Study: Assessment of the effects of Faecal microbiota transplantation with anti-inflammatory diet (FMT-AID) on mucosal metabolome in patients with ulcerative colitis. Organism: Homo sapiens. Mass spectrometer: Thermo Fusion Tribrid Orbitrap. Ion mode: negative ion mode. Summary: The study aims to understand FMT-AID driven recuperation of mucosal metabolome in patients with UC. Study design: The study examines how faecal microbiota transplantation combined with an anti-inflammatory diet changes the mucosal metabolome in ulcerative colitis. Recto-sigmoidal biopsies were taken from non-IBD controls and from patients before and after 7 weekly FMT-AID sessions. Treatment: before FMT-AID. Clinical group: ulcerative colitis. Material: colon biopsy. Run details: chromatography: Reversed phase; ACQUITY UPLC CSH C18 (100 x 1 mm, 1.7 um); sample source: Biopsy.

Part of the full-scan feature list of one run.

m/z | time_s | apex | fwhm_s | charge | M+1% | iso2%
139.0148 | 354 | 7.9e3 | 23 | - | - | -
394.1251 | 354 | 5.2e3 | 14 | - | - | -
410.1571 | 356 | 8.5e4 | 9 | - | - | -
202.0180 | 356 | 2.0e4 | 27 | - | - | -
272.9674 | 356 | 1.6e4 | 146 | - | - | -
259.9339 | 356 | 1.1e4 | 224 | - | - | -
194.9898 | 356 | 1.1e4 | 176 | - | - | -
154.9750 | 356 | 9.9e3 | 73 | - | - | -
230.9970 | 356 | 9.0e3 | 117 | - | - | -
208.9337 | 356 | 8.6e3 | 16 | - | - | -
689.0744 | 356 | 8.2e3 | 85 | - | - | -
159.1026 | 356 | 6.9e3 | 60 | - | - | -
137.0355 | 356 | 6.9e3 | 7 | - | - | -
173.1183 | 356 | 6.5e3 | 25 | - | - | -
91.0127 | 358 | 3.9e4 | 16 | - | - | -
146.9232 | 358 | 3.5e4 | 14 | - | - | -
649.7932 | 358 | 2.0e4 | 9 | 2 | 82 | -
627.1223 | 358 | 1.9e4 | 142 | - | - | -
515.2837 | 358 | 1.7e4 | 9 | - | - | -
325.8623 | 358 | 1.7e4 | 139 | - | - | -
656.3630 | 358 | 1.5e4 | 7 | - | - | -
90.9958 | 358 | 1.1e4 | 14 | - | - | -
342.1672 | 358 | 9.9e3 | 9 | - | - | -
344.0404 | 358 | 8.5e3 | 18 | - | - | -
316.8875 | 358 | 8.5e3 | 59 | - | - | -
169.0506 | 358 | 8.4e3 | 158 | - | - | -
111.0450 | 358 | 6.2e3 | 23 | - | - | -
91.0990 | 358 | 5.9e3 | 23 | - | - | -
281.1120 | 360 | 7.2e4 | 9 | - | - | -
138.0559 | 360 | 7.1e4 | 11 | - | - | -
470.1659 | 360 | 4.5e4 | 11 | 1 | 28 | -
661.3196 | 360 | 3.9e4 | 9 | 2 | 65 | -
182.0458 | 360 | 3.3e4 | 11 | - | - | -
465.5831 | 360 | 2.0e4 | 91 | - | - | -
174.9514 | 360 | 1.7e4 | 235 | - | - | -
575.3052 | 360 | 1.4e4 | 9 | - | - | -
349.0994 | 360 | 1.4e4 | 7 | - | - | -
438.1553 | 360 | 1.2e4 | 7 | - | - | -
324.1930 | 360 | 1.1e4 | 9 | - | - | -
653.8373 | 360 | 1.1e4 | 7 | - | - | -
271.9294 | 360 | 1.0e4 | 158 | - | - | -
121.9439 | 360 | 9.1e3 | 131 | - | - | -
328.1517 | 360 | 7.8e3 | 7 | - | - | -
208.9346 | 360 | 6.7e3 | 35 | - | - | -
157.0117 | 362 | 5.6e4 | 258 | - | - | -
570.2719 | 362 | 2.6e4 | 11 | 1 | 29 | -
222.9848 | 362 | 1.9e4 | 222 | - | - | -
342.0598 | 362 | 9.5e3 | 234 | - | - | -
174.9604 | 362 | 7.1e3 | 9 | - | - | -
170.8332 | 362 | 5.5e3 | 11 | - | - | -
146.9611 | 363 | 4.9e4 | 322 | - | - | -
218.9824 | 363 | 2.1e4 | 240 | - | - | -
138.9800 | 363 | 1.1e4 | 311 | - | - | -
437.8486 | 363 | 9.1e3 | 115 | - | - | -
176.0353 | 363 | 6.9e3 | 64 | - | - | -
127.0035 | 363 | 6.9e3 | 48 | - | - | -
228.1242 | 363 | 6.8e3 | 44 | - | - | -
320.0518 | 363 | 6.7e3 | 28 | - | - | -
113.0606 | 363 | 6.7e3 | 50 | - | - | -
362.8754 | 363 | 5.9e3 | 9 | - | - | -
91.0012 | 365 | 3.6e4 | 16 | - | - | -
606.0748 | 365 | 3.1e4 | 224 | 1 | 22 | -
199.0070 | 365 | 1.8e4 | 28 | - | - | -
356.1830 | 365 | 1.3e4 | 11 | - | - | -
242.1763 | 365 | 1.1e4 | 373 | - | - | -
327.8593 | 365 | 7.7e3 | 78 | - | - | -
305.0182 | 365 | 7.6e3 | 32 | - | - | -
222.9473 | 365 | 7.3e3 | 9 | - | - | -
118.0508 | 365 | 5.6e3 | 14 | - | - | -
603.3132 | 367 | 2.5e4 | 9 | 2 | 62 | -
180.0302 | 367 | 2.5e4 | 169 | - | - | -
421.1731 | 367 | 2.1e4 | 9 | - | - | -
169.0142 | 367 | 1.9e4 | 62 | - | - | -
605.3159 | 367 | 1.3e4 | 7 | - | - | -
529.2629 | 367 | 1.1e4 | 7 | - | - | -
115.0206 | 367 | 8.5e3 | 39 | - | - | -
320.8865 | 367 | 7.4e3 | 82 | - | - | -
433.8718 | 367 | 6.9e3 | 32 | - | - | -
260.9023 | 367 | 6.2e3 | 25 | - | - | -
310.9311 | 369 | 1.1e5 | 227 | - | - | -
90.9941 | 369 | 4.5e4 | 21 | - | - | -
119.9468 | 369 | 2.4e4 | 144 | - | - | -
91.0012 | 369 | 2.2e4 | 44 | - | - | -
275.8799 | 369 | 1.9e4 | 147 | - | - | -
91.0138 | 369 | 1.8e4 | 23 | - | - | -
170.0458 | 369 | 1.5e4 | 433 | - | - | -
174.9604 | 369 | 8.8e3 | 9 | - | - | -
325.9012 | 369 | 7.3e3 | 51 | - | - | -
220.0650 | 370 | 1.1e5 | 11 | - | - | -
104.9537 | 370 | 2.3e4 | 210 | - | - | -
112.9989 | 370 | 2.1e4 | 25 | - | - | -
232.9148 | 370 | 1.8e4 | 210 | - | - | -
162.9337 | 370 | 1.2e4 | 43 | - | - | -
171.9469 | 370 | 1.1e4 | 192 | - | - | -
132.8677 | 370 | 1.1e4 | 131 | - | - | -
159.8938 | 370 | 7.6e3 | 41 | - | - | -
225.0171 | 370 | 7.4e3 | 67 | - | - | -
227.1289 | 370 | 6.0e3 | 18 | - | - | -
378.9186 | 372 | 6.4e4 | 171 | - | - | -
440.8891 | 372 | 2.7e4 | 151 | - | - | -
514.8936 | 372 | 1.7e4 | 151 | - | - | -
219.9516 | 372 | 1.5e4 | 243 | - | - | -
387.2252 | 372 | 1.3e4 | 7 | - | - | -
242.0671 | 372 | 1.2e4 | 60 | - | - | -
582.8810 | 372 | 7.6e3 | 51 | - | - | -
130.9288 | 372 | 6.6e3 | 30 | - | - | -
394.8913 | 372 | 5.5e3 | 14 | - | - | -
411.1272 | 374 | 3.1e4 | 7 | - | - | -
446.9060 | 374 | 2.9e4 | 151 | - | - | -
500.3092 | 374 | 2.8e4 | 11 | - | - | -
508.8765 | 374 | 1.9e4 | 133 | - | - | -
375.8781 | 374 | 1.8e4 | 153 | - | - | -
166.9243 | 374 | 1.6e4 | 217 | - | - | -
421.8836 | 374 | 1.2e4 | 178 | - | - | -
518.2833 | 374 | 9.2e3 | 7 | - | - | -
154.9961 | 374 | 8.3e3 | 48 | - | - | -
112.0515 | 374 | 8.2e3 | 32 | - | - | -
240.0515 | 374 | 6.2e3 | 12 | - | - | -
309.8566 | 374 | 5.8e3 | 21 | - | - | -
372.9016 | 376 | 3.4e4 | 174 | - | - | -
178.0509 | 376 | 2.6e4 | 12 | - | - | -
787.4578 | 376 | 1.6e4 | 11 | - | - | -
369.2145 | 376 | 1.5e4 | 11 | - | - | -
481.2283 | 376 | 1.4e4 | 9 | - | - | -
497.5690 | 376 | 1.1e4 | 163 | - | - | -
150.9824 | 376 | 9.1e3 | 25 | - | - | -
201.0768 | 376 | 8.7e3 | 14 | - | - | -
190.9460 | 376 | 6.9e3 | 9 | - | - | -
564.3155 | 377 | 5.3e4 | 11 | 1 | 27 | -
233.1032 | 377 | 5.0e4 | 9 | - | - | -
445.2306 | 377 | 1.9e4 | 11 | - | - | -
89.0260 | 377 | 1.5e4 | 21 | - | - | -
463.2200 | 377 | 9.7e3 | 21 | - | - | -
198.0408 | 377 | 6.9e3 | 14 | - | - | -
763.3570 | 379 | 7.9e4 | 9 | 2 | 87 | -
126.0018 | 379 | 3.7e4 | 12 | - | - | -
315.0964 | 379 | 3.2e4 | 9 | - | - | -
90.9947 | 379 | 2.5e4 | 14 | - | - | -
774.3491 | 379 | 2.0e4 | 9 | 2 | 57 | -
460.1075 | 379 | 1.4e4 | 69 | - | - | -
284.1618 | 379 | 1.0e4 | 12 | - | - | -
167.0349 | 379 | 7.6e3 | 43 | - | - | -
286.9085 | 379 | 7.4e3 | 14 | - | - | -
330.8993 | 379 | 7.0e3 | 39 | - | - | -
283.9028 | 379 | 6.4e3 | 11 | - | - | -
252.0879 | 381 | 1.0e5 | 11 | 1 | 15 | -
169.9917 | 381 | 7.3e4 | 12 | - | - | -
91.0130 | 381 | 4.4e4 | 35 | - | - | -
545.7451 | 381 | 3.1e4 | 9 | - | - | -
173.9261 | 381 | 2.8e4 | 149 | - | - | -
414.2137 | 381 | 1.7e4 | 9 | - | - | -
237.9792 | 381 | 1.5e4 | 9 | - | - | -
196.9853 | 381 | 1.4e4 | 20 | - | - | -
320.0755 | 381 | 1.0e4 | 7 | - | - | -
277.8769 | 381 | 8.4e3 | 62 | - | - | -
688.8688 | 381 | 7.8e3 | 7 | - | - | -
311.9346 | 381 | 7.5e3 | 59 | - | - | -
183.0663 | 381 | 7.0e3 | 39 | - | - | -
291.8652 | 381 | 6.6e3 | 18 | - | - | -
84.9905 | 381 | 6.5e3 | 27 | - | - | -
304.9141 | 383 | 5.9e4 | 231 | - | - | -
544.2740 | 383 | 4.3e4 | 9 | - | - | -
145.9235 | 383 | 2.2e4 | 219 | - | - | -
381.2146 | 383 | 1.7e4 | 11 | - | - | -
211.0612 | 383 | 1.6e4 | 412 | - | - | -
221.0104 | 383 | 1.3e4 | 149 | - | - | -
559.3099 | 383 | 1.0e4 | 7 | - | - | -
116.9309 | 383 | 9.9e3 | 114 | - | - | -
326.9036 | 383 | 9.4e3 | 139 | - | - | -
390.8744 | 383 | 8.7e3 | 83 | - | - | -
224.9993 | 383 | 7.9e3 | 51 | - | - | -
196.0616 | 383 | 7.6e3 | 27 | - | - | -
299.0733 | 383 | 7.3e3 | 20 | - | - | -
440.9767 | 383 | 6.3e3 | 16 | - | - | -
232.9319 | 383 | 5.9e3 | 16 | - | - | -
248.9606 | 385 | 9.9e4 | 231 | - | - | -
580.2564 | 385 | 5.0e4 | 11 | 1 | 33 | -
452.9230 | 385 | 1.2e4 | 151 | - | - | -
336.0430 | 385 | 8.9e3 | 39 | - | - | -
443.8656 | 385 | 8.1e3 | 128 | - | - | -
536.8230 | 385 | 7.7e3 | 59 | - | - | -
757.4009 | 386 | 4.3e4 | 11 | 1 | 40 | -
112.9989 | 386 | 1.6e4 | 9 | - | - | -
150.9824 | 386 | 7.4e3 | 12 | - | - | -
183.0299 | 386 | 6.9e3 | 30 | - | - | -
180.8996 | 386 | 6.1e3 | 14 | - | - | -
316.9481 | 388 | 5.1e4 | 227 | - | - | -
146.9232 | 388 | 3.5e4 | 28 | - | - | -
601.2958 | 388 | 2.8e4 | 11 | - | - | -
283.9135 | 388 | 7.2e3 | 16 | - | - | -
210.0408 | 390 | 7.6e4 | 59 | 1 | 10 | -
91.0127 | 390 | 4.0e4 | 7 | - | - | -
176.9603 | 390 | 1.7e4 | 231 | - | - | -
194.0511 | 390 | 1.2e4 | 12 | - | - | -
222.9503 | 390 | 1.2e4 | 67 | - | - | -
193.9519 | 390 | 1.2e4 | 183 | - | - | -
95.0249 | 390 | 7.9e3 | 151 | - | - | -
143.9353 | 390 | 7.4e3 | 44 | - | - | -
458.8619 | 390 | 6.9e3 | 36 | - | - | -
129.9756 | 392 | 9.1e4 | 146 | - | - | -
224.0565 | 392 | 5.8e4 | 62 | - | - | -
191.9463 | 392 | 2.7e4 | 213 | - | - | -
872.4854 | 392 | 1.6e4 | 7 | - | - | -
129.9362 | 393 | 2.1e4 | 147 | - | - | -
435.1340 | 393 | 1.9e4 | 50 | - | - | -
148.0403 | 393 | 1.2e4 | 87 | - | - | -
162.9337 | 393 | 1.0e4 | 36 | - | - | -
396.8913 | 393 | 9.8e3 | 165 | - | - | -
898.5014 | 395 | 3.9e4 | 9 | 1 | 43 | -
421.0132 | 395 | 3.3e4 | 7 | - | - | -
91.0134 | 395 | 3.3e4 | 7 | - | - | -
330.2037 | 395 | 3.1e4 | 12 | - | - | -
261.1246 | 395 | 3.0e4 | 44 | - | - | -
438.0033 | 395 | 2.1e4 | 7 | - | - | -
896.4747 | 395 | 1.6e4 | 7 | - | - | -
616.3316 | 395 | 1.5e4 | 9 | - | - | -
446.0721 | 395 | 1.3e4 | 123 | - | - | -
232.9351 | 395 | 7.5e3 | 69 | - | - | -
243.1715 | 395 | 7.1e3 | 7 | - | - | -
218.9635 | 395 | 6.8e3 | 55 | - | - | -
227.1289 | 395 | 5.4e3 | 20 | - | - | -
312.1567 | 397 | 1.1e5 | 9 | 1 | 11 | -
758.8694 | 397 | 6.9e4 | 11 | 2 | 82 | -
565.0481 | 397 | 2.4e4 | 256 | - | - | -
196.9849 | 397 | 1.7e4 | 34 | - | - | -
450.0802 | 397 | 1.3e4 | 108 | - | - | -
289.9343 | 397 | 9.0e3 | 64 | - | - | -
344.0404 | 397 | 8.7e3 | 37 | - | - | -
102.9486 | 397 | 6.6e3 | 21 | - | - | -
159.9792 | 397 | 6.4e3 | 62 | - | - | -
340.9932 | 397 | 6.0e3 | 12 | - | - | -
89.0257 | 399 | 1.7e4 | 23 | - | - | -
300.1931 | 399 | 1.6e4 | 12 | - | - | -
221.0820 | 399 | 9.5e3 | 39 | - | - | -
388.9510 | 399 | 7.4e3 | 32 | - | - | -
197.9632 | 399 | 5.5e3 | 28 | - | - | -
91.0127 | 401 | 4.5e4 | 11 | - | - | -
550.2522 | 401 | 3.2e4 | 14 | - | - | -
661.7827 | 401 | 2.8e4 | 11 | - | - | -
389.0412 | 401 | 1.2e4 | 7 | - | - | -
195.0430 | 401 | 8.5e3 | 37 | - | - | -
276.9686 | 401 | 7.1e3 | 30 | - | - | -
244.9718 | 401 | 7.0e3 | 14 | - | - | -
260.9023 | 401 | 6.9e3 | 25 | - | - | -
402.1343 | 402 | 5.2e4 | 11 | - | - | -
818.8907 | 402 | 4.0e4 | 7 | 2 | 82 | -
256.9553 | 402 | 3.5e4 | 215 | - | - | -
146.9232 | 402 | 3.3e4 | 14 | - | - | -
199.0588 | 402 | 2.5e4 | 11 | - | - | -
293.9713 | 402 | 1.8e4 | 37 | - | - | -
90.9947 | 402 | 1.8e4 | 12 | - | - | -
194.0508 | 402 | 1.5e4 | 18 | - | - | -
194.0749 | 402 | 1.4e4 | 30 | - | - | -
89.0334 | 402 | 1.2e4 | 60 | - | - | -
71.0136 | 402 | 8.7e3 | 82 | - | - | -
486.2572 | 402 | 8.4e3 | 11 | - | - | -
398.0083 | 402 | 8.0e3 | 39 | - | - | -
100.0038 | 402 | 5.9e3 | 18 | - | - | -
145.9416 | 402 | 5.9e3 | 14 | - | - | -
256.0802 | 404 | 2.2e4 | 7 | - | - | -
456.2466 | 404 | 2.1e4 | 11 | - | - | -
252.0047 | 404 | 1.5e4 | 36 | - | - | -
174.9812 | 404 | 6.5e3 | 75 | - | - | -
279.0236 | 406 | 1.1e5 | 41 | 1 | 11 | -
149.0243 | 406 | 4.4e4 | 11 | - | - | -
332.1254 | 406 | 3.3e4 | 7 | - | - | -
376.1515 | 406 | 3.0e4 | 9 | - | - | -
677.3158 | 406 | 2.9e4 | 9 | - | - | -
338.9685 | 406 | 2.8e4 | 41 | - | - | -
324.0040 | 406 | 2.8e4 | 41 | - | - | -
330.0210 | 406 | 2.2e4 | 41 | - | - | -
362.1758 | 406 | 2.2e4 | 11 | - | - | -
316.5318 | 406 | 2.0e4 | 126 | - | - | -
417.2357 | 406 | 1.9e4 | 11 | - | - | -
342.1673 | 406 | 1.4e4 | 11 | - | - | -
194.0405 | 406 | 1.3e4 | 30 | - | - | -
211.9181 | 406 | 1.2e4 | 199 | - | - | -
198.0408 | 406 | 8.0e3 | 21 | - | - | -
406.9560 | 406 | 7.7e3 | 27 | - | - | -
231.8714 | 406 | 6.7e3 | 12 | - | - | -
306.0598 | 406 | 6.1e3 | 23 | - | - | -
685.3063 | 408 | 2.9e4 | 7 | 2 | 74 | -
458.0778 | 408 | 2.1e4 | 135 | 2 | 37 | -
391.9914 | 408 | 1.3e4 | 36 | - | - | -
502.1181 | 408 | 9.2e3 | 41 | - | - | -
268.8686 | 408 | 9.2e3 | 153 | - | - | -
233.1032 | 408 | 8.2e3 | 12 | - | - | -
73.0293 | 408 | 7.8e3 | 73 | - | - | -
151.0593 | 408 | 6.6e3 | 18 | - | - | -
326.2088 | 409 | 1.6e4 | 11 | - | - | -
683.4472 | 409 | 1.2e4 | 7 | - | - | -
576.8641 | 409 | 1.0e4 | 146 | - | - | -
197.9024 | 409 | 7.1e3 | 11 | - | - | -
228.1242 | 409 | 5.7e3 | 9 | - | - | -
341.0880 | 411 | 5.7e4 | 7 | - | - | -
743.4063 | 411 | 3.6e4 | 9 | - | - | -
413.2044 | 411 | 3.2e4 | 9 | - | - | -
493.2309 | 411 | 1.3e4 | 9 | - | - | -
531.2787 | 411 | 1.2e4 | 7 | - | - | -
306.9192 | 411 | 1.1e4 | 165 | - | - | -
250.0723 | 411 | 8.4e3 | 12 | - | - | -
127.0035 | 411 | 6.9e3 | 14 | - | - | -
194.0530 | 411 | 6.4e3 | 18 | - | - | -
234.9119 | 411 | 5.4e3 | 12 | - | - | -
434.1306 | 413 | 1.1e5 | 50 | - | - | -
327.1176 | 413 | 7.6e4 | 9 | - | - | -
229.1195 | 413 | 2.7e4 | 9 | - | - | -
359.0555 | 413 | 2.5e4 | 9 | - | - | -
295.1068 | 413 | 1.9e4 | 9 | - | - | -
389.0881 | 413 | 1.4e4 | 9 | - | - | -
395.1050 | 413 | 1.3e4 | 7 | - | - | -
194.0161 | 413 | 1.2e4 | 52 | - | - | -
112.0039 | 413 | 7.1e3 | 20 | - | - | -
90.9082 | 413 | 5.6e3 | 14 | - | - | -
150.0559 | 415 | 6.4e4 | 44 | - | - | -
678.2965 | 415 | 5.7e4 | 9 | 1 | 35 | -
91.0128 | 415 | 4.7e4 | 16 | - | - | -
385.2459 | 415 | 2.3e4 | 9 | - | - | -
196.0501 | 415 | 2.1e4 | 39 | - | - | -
677.3559 | 415 | 1.9e4 | 7 | 2 | 57 | -
215.0926 | 415 | 1.5e4 | 46 | - | - | -
654.3531 | 415 | 1.2e4 | 7 | - | - | -
160.0695 | 415 | 1.2e4 | 323 | - | - | -
381.2146 | 415 | 7.6e3 | 11 | - | - | -
240.0515 | 415 | 6.1e3 | 14 | - | - | -
588.0754 | 415 | 5.6e3 | 21 | - | - | -
603.3187 | 417 | 2.8e4 | 9 | 2 | 60 | -
194.0513 | 417 | 1.5e4 | 28 | - | - | -
233.9470 | 417 | 7.4e3 | 32 | - | - | -
181.0506 | 417 | 7.1e3 | 16 | - | - | -
225.0171 | 417 | 6.2e3 | 21 | - | - | -
438.5667 | 418 | 2.6e4 | 121 | 2 | 37 | -
344.1830 | 418 | 1.7e4 | 14 | - | - | -
357.2146 | 418 | 1.3e4 | 16 | - | - | -
316.1880 | 420 | 2.4e4 | 11 | - | - | -
154.0145 | 420 | 1.9e4 | 338 | - | - | -
652.2954 | 420 | 1.7e4 | 9 | - | - | -
173.5395 | 420 | 1.6e4 | 44 | - | - | -
406.1357 | 420 | 1.5e4 | 123 | - | - | -
700.3795 | 420 | 1.1e4 | 7 | - | - | -
515.2836 | 420 | 9.0e3 | 9 | - | - | -
85.0293 | 420 | 6.9e3 | 50 | - | - | -
184.9930 | 420 | 6.6e3 | 23 | - | - | -
91.0990 | 420 | 5.6e3 | 14 | - | - | -
597.2719 | 422 | 6.1e4 | 7 | 2 | 47 | -
228.9603 | 422 | 1.7e4 | 211 | - | - | -
248.0777 | 422 | 9.9e3 | 290 | - | - | -
154.9961 | 422 | 7.6e3 | 41 | - | - | -
354.9574 | 422 | 5.8e3 | 18 | - | - | -
394.1622 | 424 | 7.0e4 | 9 | 1 | 19 | -
173.5384 | 424 | 3.4e4 | 11 | - | - | -
377.1832 | 424 | 1.9e4 | 9 | - | - | -
784.4945 | 424 | 1.5e4 | 9 | - | - | -
215.9218 | 424 | 1.4e4 | 62 | - | - | -
147.0450 | 424 | 7.4e3 | 21 | - | - | -
116.9259 | 424 | 7.4e3 | 73 | - | - | -
143.9349 | 424 | 6.4e3 | 12 | - | - | -
358.1986 | 425 | 4.7e4 | 11 | - | - | -
146.9232 | 425 | 3.7e4 | 43 | - | - | -
91.0134 | 425 | 3.5e4 | 11 | - | - | -
363.1200 | 425 | 2.7e4 | 11 | - | - | -
112.9990 | 425 | 1.9e4 | 25 | - | - | -
90.9971 | 425 | 9.5e3 | 28 | - | - | -
132.0123 | 425 | 7.6e3 | 115 | - | - | -
145.9416 | 425 | 7.1e3 | 9 | - | - | -
364.1881 | 425 | 6.8e3 | 14 | - | - | -
121.9439 | 425 | 6.6e3 | 7 | - | - | -
151.0399 | 427 | 3.7e4 | 55 | - | - | -
544.2781 | 427 | 2.4e4 | 12 | - | - | -
731.8326 | 427 | 2.0e4 | 12 | 2 | 77 | -
193.0142 | 427 | 1.8e4 | 57 | - | - | -
398.1912 | 427 | 1.7e4 | 9 | - | - | -
683.3354 | 427 | 1.6e4 | 7 | - | - | -
309.1071 | 427 | 1.5e4 | 9 | - | - | -
100.0038 | 427 | 7.6e3 | 16 | - | - | -
176.0353 | 427 | 6.8e3 | 32 | - | - | -
178.9490 | 429 | 3.0e4 | 258 | - | - | -
699.3235 | 429 | 1.9e4 | 7 | - | - | -
233.0068 | 429 | 1.2e4 | 23 | - | - | -
421.1367 | 431 | 4.3e4 | 7 | - | - | -
791.4317 | 431 | 3.2e4 | 9 | 1 | 48 | -
586.2519 | 431 | 2.8e4 | 5 | - | - | -
135.0450 | 431 | 1.7e4 | 263 | - | - | -
602.3162 | 431 | 1.5e4 | 7 | - | - | -
394.1986 | 431 | 1.3e4 | 7 | - | - | -
112.9876 | 431 | 1.2e4 | 46 | - | - | -
719.4102 | 431 | 1.1e4 | 9 | - | - | -
162.9338 | 431 | 6.8e3 | 23 | - | - | -
172.0615 | 431 | 6.2e3 | 21 | - | - | -
232.9446 | 431 | 5.9e3 | 18 | - | - | -
659.2536 | 433 | 5.2e4 | 25 | 1 | 35 | -
91.0128 | 433 | 4.7e4 | 9 | - | - | -
514.2886 | 433 | 2.8e4 | 9 | - | - | -
90.9950 | 433 | 2.4e4 | 7 | - | - | -
375.1312 | 433 | 1.7e4 | 7 | - | - | -
222.9502 | 433 | 1.0e4 | 41 | - | - | -
390.8745 | 433 | 9.5e3 | 76 | - | - | -
150.9826 | 433 | 9.0e3 | 30 | - | - | -
159.8938 | 433 | 7.0e3 | 18 | - | - | -
228.1242 | 433 | 6.1e3 | 12 | - | - | -
